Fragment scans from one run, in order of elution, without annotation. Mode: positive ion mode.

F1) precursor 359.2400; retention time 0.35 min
[
60.056[11]
70.065[64]
72.081[62]
84.081[51]
86.097[100]
112.087[14]
116.071[12]
129.102[43]
130.050[12]
130.086[34]
147.076[18]
147.113[72]
157.134[12]
175.119[27]
185.165[34]
200.140[15]
225.171[16]
359.235[80]
]

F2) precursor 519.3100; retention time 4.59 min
[
86.097[4]
148.004[8]
447.294[99]
448.297[9]
519.315[100]
]

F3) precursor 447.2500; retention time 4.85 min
[
176.986[1]
203.021[1]
205.016[1]
391.158[3]
393.210[14]
410.183[1]
411.222[42]
412.226[4]
429.233[31]
430.237[5]
447.244[100]
]

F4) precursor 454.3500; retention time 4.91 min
[
60.081[65]
67.055[54]
85.029[100]
95.086[65]
145.100[74]
148.905[71]
436.252[79]
]

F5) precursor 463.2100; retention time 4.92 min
[
126.022[24]
159.117[7]
208.064[6]
209.133[8]
227.143[6]
319.241[6]
337.253[14]
338.255[5]
389.156[9]
405.153[9]
407.167[25]
408.178[8]
409.183[100]
410.187[14]
425.177[7]
427.194[62]
428.196[6]
445.204[30]
]

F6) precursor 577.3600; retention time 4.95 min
[
86.096[3]
505.335[74]
506.339[10]
577.357[100]
]

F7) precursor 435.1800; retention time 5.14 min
[
62.982[29]
125.936[30]
126.944[6]
175.071[7]
185.843[4]
261.107[15]
299.927[5]
390.107[4]
435.179[100]
]

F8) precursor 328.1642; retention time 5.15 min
[
172.050[27]
173.057[26]
179.105[61]
227.258[6]
305.143[34]
323.151[12]
328.164[100]
]

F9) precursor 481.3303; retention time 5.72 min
[
84.081[6]
126.022[39]
184.074[21]
367.263[5]
380.702[5]
397.272[7]
481.332[100]
]

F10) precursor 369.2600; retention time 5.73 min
[
85.029[48]
93.070[65]
95.085[52]
107.086[65]
109.101[61]
115.076[54]
121.101[47]
133.102[83]
135.118[68]
145.102[48]
147.117[48]
159.117[100]
161.133[55]
185.133[48]
209.132[54]
213.165[79]
227.143[54]
241.195[57]
]

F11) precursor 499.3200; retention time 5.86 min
[
63.966[4]
86.097[5]
115.037[9]
120.966[9]
195.003[30]
198.064[5]
407.276[11]
455.320[6]
499.325[100]
]

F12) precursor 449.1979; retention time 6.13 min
[
147.007[7]
154.856[7]
154.942[34]
172.953[74]
190.963[16]
210.968[17]
228.979[41]
393.170[13]
449.199[100]
]

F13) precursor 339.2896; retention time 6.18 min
[
55.055[20]
57.034[26]
57.070[19]
67.055[35]
69.070[54]
71.086[8]
79.054[19]
81.070[36]
83.086[50]
93.070[19]
95.086[41]
97.101[26]
107.086[9]
109.101[18]
121.101[27]
135.117[26]
321.259[7]
339.292[100]
]

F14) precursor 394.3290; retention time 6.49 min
[
52.979[6]
54.898[6]
63.894[6]
72.003[8]
97.104[6]
110.868[7]
172.989[7]
241.111[9]
335.167[13]
353.180[14]
356.364[8]
394.329[100]
]

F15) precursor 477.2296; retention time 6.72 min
[
154.942[24]
155.011[6]
172.953[59]
190.963[11]
210.969[34]
228.979[35]
379.356[6]
459.221[10]
467.672[7]
477.231[100]
]

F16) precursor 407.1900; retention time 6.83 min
[
241.051[3]
278.098[3]
281.101[7]
329.120[9]
331.135[10]
332.145[4]
333.151[100]
334.154[17]
407.194[6]
]

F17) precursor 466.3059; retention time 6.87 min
[
67.055[4]
184.074[6]
194.128[5]
203.214[4]
317.245[85]
318.248[5]
456.818[4]
466.305[100]
]

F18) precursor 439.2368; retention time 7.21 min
[
319.195[73]
320.199[6]
337.205[100]
338.209[11]
355.216[3]
360.223[4]
393.233[10]
]

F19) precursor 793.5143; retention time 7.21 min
[
319.195[66]
320.198[4]
337.205[100]
338.210[8]
393.232[33]
394.235[4]
439.238[7]
]

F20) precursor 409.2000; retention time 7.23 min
[
237.058[3]
255.067[4]
283.115[4]
331.136[9]
333.151[22]
335.167[100]
336.170[10]
351.163[3]
353.178[3]
409.205[5]
]

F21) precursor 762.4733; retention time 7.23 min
[
256.075[3]
333.150[8]
334.159[23]
335.167[100]
336.171[12]
337.274[8]
353.178[3]
378.186[6]
]

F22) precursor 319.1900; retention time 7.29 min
[
56.965[7]
67.944[4]
81.070[4]
93.070[4]
95.085[5]
107.086[4]
129.018[4]
193.916[5]
217.153[4]
267.946[4]
319.194[100]
]

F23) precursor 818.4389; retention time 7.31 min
[
62.982[11]
88.998[8]
120.018[6]
325.211[100]
326.217[8]
334.062[7]
428.160[29]
428.216[7]
614.647[8]
638.116[6]
818.439[10]
]

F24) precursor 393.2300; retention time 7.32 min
[
56.965[5]
76.043[3]
80.912[3]
95.086[6]
109.101[4]
128.951[4]
133.086[4]
142.893[4]
143.138[4]
253.288[4]
262.943[4]
319.195[76]
322.142[4]
323.893[4]
337.205[100]
338.209[7]
]

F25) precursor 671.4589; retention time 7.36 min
[
317.179[100]
318.183[5]
319.195[28]
335.191[27]
337.205[32]
393.232[9]
]

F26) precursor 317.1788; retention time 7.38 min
[
65.887[5]
84.996[5]
131.973[6]
182.201[6]
317.178[100]
]

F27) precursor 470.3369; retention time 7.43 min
[
76.925[4]
97.127[4]
101.869[5]
321.278[52]
347.766[5]
406.901[4]
470.337[100]
]

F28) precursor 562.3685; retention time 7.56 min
[
55.935[35]
72.938[14]
90.948[29]
105.935[9]
128.963[8]
151.977[41]
238.066[18]
251.074[30]
252.081[34]
255.067[30]
256.076[34]
265.088[10]
269.084[35]
270.090[28]
306.128[14]
308.143[100]
326.155[35]
403.342[10]
]

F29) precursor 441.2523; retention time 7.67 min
[
321.210[38]
339.221[100]
340.224[6]
357.232[8]
395.247[12]
]

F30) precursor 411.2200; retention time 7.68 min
[
55.935[4]
90.948[5]
146.974[7]
164.985[5]
165.036[4]
255.068[6]
256.075[4]
257.083[5]
333.152[12]
335.167[54]
336.172[11]
337.183[87]
338.186[10]
353.177[9]
355.194[100]
356.196[13]
378.208[6]
411.220[11]
]

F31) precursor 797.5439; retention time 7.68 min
[
321.210[40]
339.221[100]
340.226[9]
357.234[9]
395.247[31]
441.254[15]
]

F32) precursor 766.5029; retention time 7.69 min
[
55.935[6]
69.070[4]
90.948[4]
151.977[6]
238.065[11]
252.079[6]
256.076[14]
266.095[4]
270.091[5]
334.159[15]
335.168[15]
336.175[100]
337.181[36]
339.290[36]
354.187[11]
355.194[36]
410.212[20]
411.219[4]
]

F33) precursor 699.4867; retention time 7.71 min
[
89.060[3]
343.195[100]
344.198[14]
361.207[10]
]

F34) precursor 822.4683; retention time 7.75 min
[
62.982[7]
88.997[29]
325.212[6]
327.228[100]
328.231[8]
430.177[21]
448.186[6]
454.179[6]
822.466[17]
]

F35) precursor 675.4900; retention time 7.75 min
[
319.194[56]
321.210[36]
334.158[4]
337.070[4]
337.205[100]
338.210[5]
339.221[68]
340.226[5]
395.248[7]
]

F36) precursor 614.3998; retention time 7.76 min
[
55.935[7]
89.060[6]
90.948[6]
129.971[6]
151.977[5]
165.972[6]
183.982[4]
256.075[5]
264.080[4]
275.074[18]
276.079[4]
277.089[4]
278.097[11]
295.100[6]
332.144[18]
334.159[100]
335.167[12]
348.717[4]
]

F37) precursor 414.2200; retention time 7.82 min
[
231.016[39]
245.033[100]
259.046[94]
405.051[28]
]

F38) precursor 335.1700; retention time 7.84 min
[
55.935[6]
72.937[7]
90.948[8]
108.959[3]
165.972[3]
237.058[3]
241.052[3]
243.068[3]
255.068[8]
275.073[8]
277.089[3]
278.097[3]
283.115[6]
329.119[4]
331.135[14]
332.145[3]
333.151[36]
335.167[100]
]

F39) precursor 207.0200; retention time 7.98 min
[
115.964[100]
116.972[5]
133.975[45]
165.991[5]
184.002[16]
]

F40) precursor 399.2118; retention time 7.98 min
[
57.070[61]
62.940[6]
151.932[7]
184.073[26]
264.270[8]
399.211[100]
]

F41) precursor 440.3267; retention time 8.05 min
[
91.929[3]
158.034[16]
160.874[2]
203.842[3]
242.010[3]
305.281[5]
319.195[3]
321.210[4]
339.221[28]
355.714[3]
440.327[100]
]

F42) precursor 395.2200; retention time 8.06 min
[
116.972[44]
116.984[11]
131.000[13]
157.016[10]
158.995[33]
167.037[12]
173.011[40]
174.991[66]
177.006[40]
185.010[14]
189.006[82]
191.022[15]
195.068[11]
203.021[29]
209.084[13]
313.168[28]
331.177[100]
349.188[62]
]

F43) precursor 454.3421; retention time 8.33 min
[
86.965[3]
115.059[4]
144.825[4]
172.049[15]
305.281[5]
333.803[4]
454.342[100]
]

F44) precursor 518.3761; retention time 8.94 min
[
57.070[5]
90.977[4]
249.067[7]
305.131[35]
315.017[6]
345.356[5]
361.193[100]
399.094[6]
417.256[40]
473.321[36]
501.578[5]
]

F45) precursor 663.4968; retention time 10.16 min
[
59.050[5]
175.056[7]
178.073[6]
351.769[6]
365.755[7]
494.432[6]
498.893[6]
633.707[8]
663.505[100]
]

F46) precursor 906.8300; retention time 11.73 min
[
53.072[5]
90.977[44]
134.908[10]
158.964[36]
174.198[7]
226.952[100]
362.931[10]
430.915[12]
460.871[7]
]

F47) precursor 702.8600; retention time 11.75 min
[
90.977[49]
158.964[51]
226.952[100]
362.927[15]
]

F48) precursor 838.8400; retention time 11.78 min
[
90.977[38]
158.964[50]
226.952[100]
294.939[5]
362.927[19]
430.914[11]
]

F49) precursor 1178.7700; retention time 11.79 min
[
90.977[29]
158.964[37]
226.952[100]
294.938[4]
362.927[15]
430.914[10]
]

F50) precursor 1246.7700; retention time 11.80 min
[
90.977[30]
158.964[35]
226.952[100]
362.928[15]
430.914[12]
566.890[3]
]

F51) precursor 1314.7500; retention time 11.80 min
[
90.977[31]
158.964[34]
226.952[100]
294.940[3]
362.926[16]
430.913[12]
]

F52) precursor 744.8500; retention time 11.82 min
[
64.978[55]
90.977[10]
153.839[3]
158.964[5]
200.952[100]
336.928[35]
404.916[5]
]

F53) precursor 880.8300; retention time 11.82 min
[
64.978[40]
78.950[4]
90.977[16]
129.058[4]
158.965[16]
200.952[100]
226.952[15]
336.928[30]
404.917[15]
445.232[4]
560.448[4]
722.275[5]
]

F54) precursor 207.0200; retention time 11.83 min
[
115.964[100]
116.972[7]
133.975[47]
156.991[5]
165.991[7]
184.002[13]
]

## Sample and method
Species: Mus musculus
Instrument: Q Exactive
Method: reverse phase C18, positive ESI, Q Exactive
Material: ileum
Extract: methanol-water (1:1)
Dataset: ABX 3D Mouse Plates 1-16
Tags: 3DMouse
MassIVE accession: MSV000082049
